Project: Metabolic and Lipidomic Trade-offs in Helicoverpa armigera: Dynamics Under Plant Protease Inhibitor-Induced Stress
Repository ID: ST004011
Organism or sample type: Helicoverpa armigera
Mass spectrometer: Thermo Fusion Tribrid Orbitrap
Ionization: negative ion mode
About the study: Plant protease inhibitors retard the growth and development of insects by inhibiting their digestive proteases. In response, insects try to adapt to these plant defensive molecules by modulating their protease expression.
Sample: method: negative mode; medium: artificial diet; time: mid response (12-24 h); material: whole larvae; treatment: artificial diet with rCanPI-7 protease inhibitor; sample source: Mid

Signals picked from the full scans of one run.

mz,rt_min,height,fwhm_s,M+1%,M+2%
707.466,9.43,1.3e4,16,-,-
435.894,9.43,1.0e4,63,-,-
722.478,9.43,1.0e4,11,-,-
291.197,9.43,9.1e3,22,-,-
677.500,9.46,8.0e4,13,50,13
705.520,9.46,5.9e4,13,44,-
818.556,9.46,5.0e4,22,-,-
714.513,9.46,4.4e4,32,37,-
667.471,9.46,3.9e4,13,43,33
549.220,9.46,3.0e4,16,42,-
765.514,9.46,2.9e4,25,45,-
445.390,9.46,2.7e4,16,-,-
473.364,9.46,2.6e4,11,-,-
693.451,9.46,2.6e4,20,45,-
647.478,9.46,2.0e4,16,-,-
791.479,9.46,1.6e4,11,53,-
694.489,9.46,1.3e4,11,-,-
813.509,9.46,1.3e4,22,-,-
837.391,9.46,1.1e4,22,-,-
915.406,9.49,3.0e4,14,37,-
983.393,9.49,2.2e4,20,63,-
633.427,9.49,2.0e4,23,-,-
701.413,9.49,1.7e4,14,45,-
435.361,9.49,1.7e4,22,-,-
769.402,9.49,1.6e4,23,-,-
735.452,9.49,1.5e4,20,-,-
638.464,9.49,1.4e4,25,-,-
1051.382,9.49,1.3e4,22,73,-
696.462,9.49,1.3e4,13,-,-
405.203,9.49,1.1e4,68,-,-
819.504,9.49,1.1e4,16,-,-
1119.369,9.49,1.0e4,18,-,-
888.424,9.49,9.3e3,11,-,-
707.559,9.52,7.6e4,34,51,11
785.507,9.52,7.3e4,14,43,-
735.530,9.52,6.1e4,13,48,-
796.514,9.52,5.8e4,18,41,-
611.445,9.52,4.7e4,27,50,31
853.495,9.52,4.5e4,13,47,-
847.419,9.52,3.9e4,23,51,-
712.502,9.52,2.5e4,23,56,-
752.449,9.52,2.5e4,14,-,-
665.456,9.52,2.1e4,16,-,-
810.530,9.52,1.9e4,16,40,-
989.470,9.52,1.8e4,13,-,-
1057.458,9.52,1.5e4,11,-,-
820.436,9.52,1.3e4,11,-,-
545.422,9.52,1.1e4,39,-,-
775.547,9.52,1.1e4,31,-,-
905.377,9.52,1.0e4,9,-,-
1125.445,9.52,1.0e4,7,-,-
659.502,9.55,7.6e4,14,37,-
741.528,9.55,4.5e4,18,-,-
756.484,9.55,2.1e4,20,46,-
806.499,9.55,2.1e4,18,-,-
850.486,9.55,2.1e4,16,50,-
710.537,9.55,1.4e4,13,-,-
687.481,9.55,1.1e4,18,-,-
727.489,9.55,1.1e4,14,67,-
973.365,9.55,1.0e4,14,-,-
623.501,9.55,9.5e3,14,-,-
707.492,9.55,9.2e3,11,-,-
811.475,9.58,5.6e4,14,48,-
837.491,9.58,4.4e4,16,62,-
879.463,9.58,2.7e4,14,51,-
947.451,9.58,2.3e4,13,-,-
552.463,9.58,2.2e4,11,-,-
1135.709,9.58,2.1e4,9,44,-
762.567,9.58,2.1e4,11,-,-
1015.438,9.58,1.4e4,13,-,-
642.532,9.58,1.2e4,9,-,-
908.489,9.58,1.2e4,20,-,-
1041.453,9.58,1.1e4,11,-,-
803.197,9.58,1.1e4,9,-,-
581.385,9.58,1.0e4,22,-,-
533.422,9.58,8.9e3,25,-,-
557.458,9.61,7.7e4,34,41,-
423.310,9.61,3.1e4,16,25,-
905.478,9.61,3.1e4,14,48,-
617.441,9.61,2.3e4,25,-,-
973.466,9.61,2.2e4,13,-,-
747.530,9.61,2.1e4,16,51,-
789.462,9.61,2.0e4,14,-,-
840.502,9.61,1.9e4,16,-,-
649.517,9.61,1.9e4,18,-,-
692.475,9.61,1.8e4,14,-,-
1133.694,9.61,1.4e4,9,-,-
976.476,9.61,1.1e4,9,-,-
753.417,9.61,9.7e3,7,-,-
493.390,9.61,9.7e3,20,-,-
797.492,9.64,6.9e4,13,52,-
766.504,9.64,5.6e4,13,42,-
381.338,9.64,5.1e4,20,29,-
537.453,9.64,4.9e4,20,33,-
1001.454,9.64,2.2e4,9,-,-
740.488,9.64,1.9e4,11,-,-
1069.441,9.64,1.5e4,9,-,-
787.463,9.64,1.3e4,9,-,-
405.338,9.64,1.1e4,13,-,-
491.297,9.64,1.1e4,14,-,-
567.428,9.64,1.1e4,18,-,-
1137.429,9.64,1.0e4,9,-,-
643.532,9.64,1.0e4,29,-,-
731.471,9.64,1.0e4,20,-,-
521.422,9.67,6.4e4,23,42,-
865.480,9.67,5.0e4,11,52,-
745.493,9.67,5.0e4,18,-,-
933.467,9.67,3.0e4,11,-,-
868.536,9.67,1.8e4,11,-,-
1163.445,9.67,1.8e4,9,-,-
697.495,9.67,1.5e4,13,-,-
719.475,9.67,1.4e4,9,-,-
345.104,9.67,1.3e4,99,-,-
685.429,9.67,9.9e3,22,-,-
609.384,9.67,9.4e3,11,-,-
891.495,9.70,8.6e4,11,56,23
551.375,9.70,6.7e4,11,48,-
780.519,9.70,6.1e4,14,44,-
959.483,9.70,4.6e4,11,57,-
778.465,9.70,3.6e4,14,43,-
1027.470,9.70,3.6e4,14,57,-
723.510,9.70,2.7e4,14,65,-
813.480,9.70,2.6e4,11,53,-
1095.457,9.70,2.4e4,9,70,-
881.468,9.70,2.0e4,9,-,-
896.469,9.70,2.0e4,9,-,-
846.452,9.70,2.0e4,13,44,-
949.455,9.70,1.9e4,7,-,-
914.440,9.70,1.3e4,9,-,-
982.427,9.70,1.2e4,7,-,-
855.451,9.70,9.7e3,7,-,-
526.457,9.70,9.3e3,42,-,-
826.523,9.70,9.0e3,11,-,-
446.377,9.73,7.6e4,7,27,-
866.517,9.73,7.6e4,11,53,-
547.438,9.73,6.4e4,20,38,-
934.505,9.73,4.4e4,9,44,-
563.469,9.73,3.8e4,23,34,-
828.481,9.73,3.6e4,9,58,-
846.587,9.73,3.4e4,47,-,-
519.406,9.73,3.0e4,20,37,-
1002.492,9.73,2.8e4,9,-,-
807.505,9.73,2.6e4,9,62,-
651.356,9.73,2.6e4,11,-,-
731.489,9.73,1.8e4,11,46,-
984.521,9.73,1.8e4,7,66,-
593.443,9.73,1.4e4,18,-,-
625.425,9.73,1.4e4,9,-,-
1052.508,9.73,1.4e4,7,-,-
744.526,9.73,1.3e4,7,-,-
701.500,9.73,1.3e4,14,-,-
664.486,9.73,1.1e4,34,-,-
845.520,9.76,5.4e4,11,46,-
916.533,9.76,3.1e4,11,69,-
743.535,9.76,2.5e4,16,-,-
709.429,9.76,2.4e4,29,-,-
621.511,9.76,2.0e4,40,-,-
760.514,9.76,2.0e4,23,44,-
614.501,9.76,1.6e4,9,-,-
567.374,9.76,1.4e4,12,-,-
631.438,9.76,1.0e4,20,-,-
794.452,9.79,8.2e4,7,52,29
699.470,9.79,7.1e4,9,40,15
862.439,9.79,5.0e4,9,46,34
1076.430,9.79,4.8e4,9,59,-
930.427,9.79,4.0e4,7,60,35
767.458,9.79,2.9e4,9,-,-
1144.418,9.79,2.7e4,7,-,-
998.415,9.79,2.3e4,9,-,-
673.528,9.79,1.7e4,9,-,-
835.445,9.79,1.6e4,7,-,-
1066.402,9.79,1.5e4,5,-,-
821.473,9.79,1.4e4,7,-,-
641.441,9.82,5.6e4,29,36,-
526.448,9.82,4.9e4,12,-,-
609.430,9.82,2.6e4,27,34,37
737.456,9.82,2.5e4,14,-,-
820.455,9.82,1.6e4,11,-,-
934.438,9.82,1.2e4,16,-,-
866.452,9.82,1.2e4,11,-,-
799.494,9.82,1.0e4,18,-,-
888.442,9.82,9.4e3,11,-,-
699.543,9.85,7.4e4,12,46,10
918.537,9.85,1.4e4,14,56,-
311.296,9.85,1.3e4,14,-,-
963.530,9.88,1.6e4,18,-,-
737.535,9.88,1.4e4,14,-,-
954.504,9.88,1.1e4,22,-,-
976.495,9.88,1.1e4,18,-,-
597.512,9.88,1.1e4,31,-,-
206.136,9.91,1.9e4,16,-,-
725.558,9.91,1.6e4,22,65,-
620.462,9.94,8.1e4,36,14,-
716.529,9.94,2.9e4,25,-,-
1030.515,9.94,2.2e4,22,36,-
908.508,9.94,1.4e4,20,-,-
885.505,9.94,1.1e4,15,-,-
824.593,9.96,4.7e4,16,-,-
643.483,9.96,3.4e4,20,38,-
841.535,9.96,1.7e4,18,55,-
